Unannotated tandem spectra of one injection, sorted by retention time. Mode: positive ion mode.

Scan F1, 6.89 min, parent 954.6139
760.5825,100
954.6112,22
184.0743,10

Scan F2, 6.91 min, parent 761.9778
184.0743,100
185.0772,26
125.0009,6
759.1415,5

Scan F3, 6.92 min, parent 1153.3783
760.5832,100
786.5961,87
184.0739,16
761.5895,8
734.5673,7

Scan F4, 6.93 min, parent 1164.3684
786.5984,100
760.5824,74
782.5657,68
808.5755,56
787.6106,14
184.0731,14
734.5579,6
761.5797,6
749.5062,5
756.5513,5
809.6277,4
599.4958,4

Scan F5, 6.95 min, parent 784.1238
184.0737,100
760.5812,33
782.5656,24
762.5955,24
761.5864,23
763.5915,20
762.5647,7
185.0778,6
764.5963,5
601.5256,4
578.5235,4

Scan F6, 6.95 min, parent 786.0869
184.0738,100
784.0811,21
125.0008,10
522.3541,10
184.9639,8
504.3450,6
185.1697,4
86.0982,4
184.8514,4

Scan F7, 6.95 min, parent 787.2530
184.0738,100
185.0763,18
125.0009,9
785.0809,8
184.9643,5
86.0984,4

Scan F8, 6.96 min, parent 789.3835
184.0743,100
185.0772,40
186.0786,26

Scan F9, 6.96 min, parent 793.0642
651.5333,100
652.5389,41
793.0681,13
184.0751,5

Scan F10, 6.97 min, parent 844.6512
786.5992,100
844.6476,17
184.0738,14
659.5961,9

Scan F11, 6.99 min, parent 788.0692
184.0731,100
185.0762,30
125.0002,8
785.0739,5

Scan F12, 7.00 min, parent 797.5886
786.5994,100
797.5790,45
184.0727,22
656.5606,20
749.5086,16
625.5153,12
787.5988,10
788.6053,5
654.5532,5

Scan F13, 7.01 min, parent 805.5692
805.5727,100
504.3437,25
603.5326,8
664.4452,6
786.5991,4
620.5732,4
666.2811,3
184.0732,3
765.4621,2
577.5198,2
765.4860,2
445.2784,2
504.2714,2
744.5591,2
747.5864,2
787.6227,1
760.5655,1
505.3501,1

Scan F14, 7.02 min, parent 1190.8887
808.5798,100
786.5998,78
1190.8756,47
809.5859,46
787.6049,39
184.0723,9
749.5063,6

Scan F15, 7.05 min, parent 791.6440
650.5170,100
606.5520,89
748.4938,54
184.0728,35
186.0779,21
185.0765,17
628.5369,14
605.5473,12
164.0088,9
187.0796,8
649.5156,7

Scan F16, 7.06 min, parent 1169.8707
786.5980,100
787.6014,33
808.5826,25
809.5834,16
184.0742,7
788.6047,6
761.5806,5
760.5853,5

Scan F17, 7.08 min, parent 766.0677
625.5127,100
603.5338,52
723.4963,31
580.5518,22
184.0709,18
580.5262,18
604.5393,17
627.5267,11
339.2843,9
628.5396,8
745.5609,6
624.5533,6
581.5320,6
744.5524,5
164.0011,5
764.0503,4
746.5496,4
723.4559,4

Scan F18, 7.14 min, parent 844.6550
786.5981,100
844.6501,16
184.0744,12

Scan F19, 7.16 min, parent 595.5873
595.5862,100
59.0633,30
537.5339,11
282.2798,3
299.3048,2
264.2699,1

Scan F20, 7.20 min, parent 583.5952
538.5353,100
340.2915,34
548.4724,32
339.2884,26
583.5948,15
282.2823,14
283.2830,11
537.5333,6
283.2276,6
285.2424,6
300.3065,5
299.3052,5
311.3148,5
281.2961,5
286.2469,5
310.3129,4
254.2479,4
284.2313,4

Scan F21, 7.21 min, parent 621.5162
621.5204,100
59.0621,16
612.8882,5
177.1096,3
517.5114,3
133.0854,3
89.0605,3
535.5369,2
264.2781,2
604.5488,2
556.2568,1
613.3793,1
295.6886,1
526.2120,1
243.1511,1
292.9176,1
281.2912,1
221.1365,1
603.5740,1
199.1225,1

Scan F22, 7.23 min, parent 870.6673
812.6129,100
870.6636,22
184.0724,11

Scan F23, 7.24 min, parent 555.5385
538.5388,100
537.5339,30
282.2820,18
283.2837,15
265.2721,9
310.3141,7
266.2780,6
311.3145,6
300.3075,6
299.3058,6
254.2500,6
281.2957,5
555.5448,5

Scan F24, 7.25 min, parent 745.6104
604.5372,100
184.0739,87
185.0767,12
603.5311,8

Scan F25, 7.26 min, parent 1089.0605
537.5357,100
1089.0597,38
534.5260,28
552.5353,10

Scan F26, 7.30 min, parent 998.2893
998.2831,100
355.0694,21
371.1024,18
429.0889,15
445.1168,12
963.2521,11
503.1053,8
341.0157,7
281.0510,6
415.0320,2
577.1281,2
297.0853,2
223.0623,2
651.1267,1
266.9949,1
519.1298,1
221.0847,1
184.0724,1
947.2438,1

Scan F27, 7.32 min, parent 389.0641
195.0367,100
116.9685,29
371.0553,20
389.0666,5
134.9787,4

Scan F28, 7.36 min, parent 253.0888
195.0362,100
116.9680,71
59.0629,39
253.0875,11
134.9792,6

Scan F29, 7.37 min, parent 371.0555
371.0551,100
195.0359,77
116.9673,41
329.0082,21
353.0395,21
268.9422,14
310.9879,12
134.9794,8
59.0635,8
177.1501,6
295.0078,6
232.9837,5
329.0450,5
178.0359,4
114.9621,4
118.9821,4
268.2642,3
147.0641,3
252.9483,3

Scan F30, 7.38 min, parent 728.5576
728.5530,100
339.2891,33
390.2772,17
587.5389,13
365.3001,8
337.2805,6
392.2824,3
710.5649,2
305.2860,2
392.3006,2
292.3007,2
184.0770,2
364.2587,2
685.5446,2
265.2433,1
135.1148,1

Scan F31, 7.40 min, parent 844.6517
786.5977,100
844.6438,24
184.0728,12
784.5789,8
659.5927,4

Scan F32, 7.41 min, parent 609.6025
340.2935,100
339.2901,81
609.6005,76
574.4907,47
310.2461,15
309.2422,14
59.0630,12
592.4995,8
551.5510,4

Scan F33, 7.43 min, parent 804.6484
746.6003,100
184.0745,17
605.5501,11
610.6102,7
253.0901,5

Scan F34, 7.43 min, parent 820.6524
762.5974,100
820.6473,20
184.0736,14

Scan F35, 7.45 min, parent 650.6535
551.5500,100
650.6544,44
296.2945,7
282.2785,7
59.0631,5
299.3058,4

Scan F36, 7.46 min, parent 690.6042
690.5986,100
313.2749,57
100.1138,42
549.5261,25
378.2777,25
299.2606,23
672.6312,14
392.2903,11
184.0746,10
575.4940,8
306.2804,8
293.2863,6
672.5235,5
294.3124,5
285.2400,5
654.6074,5
327.2932,5
549.4835,4
307.2968,4
436.2872,3
654.6293,3
627.5321,3

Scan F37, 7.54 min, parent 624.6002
624.6048,100
537.5409,26
59.0632,18
339.2989,5
282.2773,5
589.4966,4
253.2594,3
299.3014,2
548.5511,2
254.2509,2
281.2873,2
299.3092,2
264.2720,2
299.3251,1
283.2601,1
622.6129,1
589.5693,1

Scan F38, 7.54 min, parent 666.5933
666.6024,100
100.1126,31
549.5356,10
264.2745,8
567.5516,8
551.4988,7
265.2737,5
548.5403,5
649.4255,5
649.3901,4
649.4597,4
481.2453,3
593.3672,3
133.0915,2
83.0875,2
549.5533,2
567.5867,1

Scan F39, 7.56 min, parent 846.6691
788.6133,100
846.6656,17
184.0739,12

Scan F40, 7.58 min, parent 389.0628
195.0367,100
116.9683,29
371.0548,18
389.0663,6

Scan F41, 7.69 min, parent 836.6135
836.6160,100
777.5427,14
653.5491,10
631.5657,2
146.9821,1
184.0741,1
833.9376,1

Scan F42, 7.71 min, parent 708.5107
708.5084,100
663.4507,82
607.3883,43
551.3267,30
495.2643,24
439.2029,5

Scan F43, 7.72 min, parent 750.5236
750.5195,100
663.4500,26
607.3893,13
551.3279,7
495.2652,5
88.0768,5

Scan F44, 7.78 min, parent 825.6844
825.6790,100
684.5986,31
184.0737,23
587.5522,2
683.5958,2
766.5444,2

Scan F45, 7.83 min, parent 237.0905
116.9683,100
195.0366,80
134.9786,8
88.9376,6
114.9533,4

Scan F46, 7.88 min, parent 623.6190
623.6184,100
59.0638,25
565.5663,11
310.3132,2
282.2810,2

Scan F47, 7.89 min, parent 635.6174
635.6180,100
59.0634,15
547.4480,7
441.9898,6
618.0084,4
577.5789,3
617.5983,3
562.4565,2
310.3229,2
601.5277,2
567.5540,2
383.3087,2
618.5839,1
555.4594,1
327.3310,1
300.3019,1
289.2504,1
339.2915,1
219.1035,1
294.2797,1
618.4259,1
237.0826,1

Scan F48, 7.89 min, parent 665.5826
566.5710,100
565.5675,19
310.3161,11
665.5845,10
282.2821,9
311.3138,7
327.3379,5
283.2843,5
299.3071,5
328.3427,4
309.3264,4

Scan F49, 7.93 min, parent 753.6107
753.6149,100
559.5188,20
59.0632,14
607.5549,4
710.5525,3
693.5009,2
744.9630,1
164.0154,1
295.7101,1

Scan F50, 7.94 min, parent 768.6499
768.6428,100
627.5339,50
100.1135,19
709.5314,6
709.4944,5
563.5443,4
341.3069,4
184.0759,3

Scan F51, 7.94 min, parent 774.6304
774.6298,100
633.5795,32
184.0739,19
195.0367,3

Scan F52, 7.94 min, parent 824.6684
683.5959,100
813.6863,88
184.0737,42
776.5942,24
652.5931,14
765.5349,5

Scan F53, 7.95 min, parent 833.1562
833.1587,100
803.6251,7
612.6052,7
774.6348,7
774.5745,5
803.1259,4
775.6304,4
831.6007,3
638.6377,3
184.0741,3
829.9960,3
613.6021,3
253.0885,2

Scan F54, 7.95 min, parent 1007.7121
813.6820,100
1007.7062,24
184.0739,13

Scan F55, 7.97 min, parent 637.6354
637.6330,100
313.2736,42
314.2776,41
602.5164,31
59.0627,14
620.5343,12
579.5790,6
364.2922,5
340.2944,5
538.5358,5
339.2865,5
289.2533,5
363.2883,4
592.5792,4
290.2564,4
271.2415,3
272.2473,3
337.2732,2

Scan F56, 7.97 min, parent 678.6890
579.5804,100
678.6856,50
310.3122,13
296.2950,10
591.5824,9
295.3105,7
327.3357,7
313.3199,6
309.3265,5

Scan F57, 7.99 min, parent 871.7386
813.6777,100
184.0736,14
871.7314,11

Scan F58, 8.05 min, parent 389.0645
195.0372,100
116.9690,29
371.0560,18
389.0668,6
134.9793,4

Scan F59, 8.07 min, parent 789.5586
184.0743,100
195.0366,87
789.5485,16
185.0768,12
116.9687,6

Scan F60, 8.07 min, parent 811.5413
793.6698,100
184.0737,87
617.5112,73
631.6220,47
217.0177,34
752.5892,25
628.5883,20
752.5262,18
752.5569,13
751.5169,12
262.2522,11
185.0780,9
659.5901,9
649.6310,8
264.2718,8
628.5492,8
263.2567,8
613.6205,6
617.5986,6
606.6091,6
631.6557,5
265.2700,5

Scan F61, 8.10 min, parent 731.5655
731.5737,100
195.0360,43
184.0724,7
537.5497,5
116.9688,4
133.0892,3
384.3229,3
383.3136,3
722.9491,3
537.5359,2

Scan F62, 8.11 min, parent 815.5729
195.0365,100
184.0740,35
116.9685,5

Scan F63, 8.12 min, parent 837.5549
643.5264,100
217.0183,27
778.6066,18
837.5535,16
654.6153,7

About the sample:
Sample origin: Homo sapiens
This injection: method: positive mode QTOF; material: cultured liver cells; strain: Huh-7
Project: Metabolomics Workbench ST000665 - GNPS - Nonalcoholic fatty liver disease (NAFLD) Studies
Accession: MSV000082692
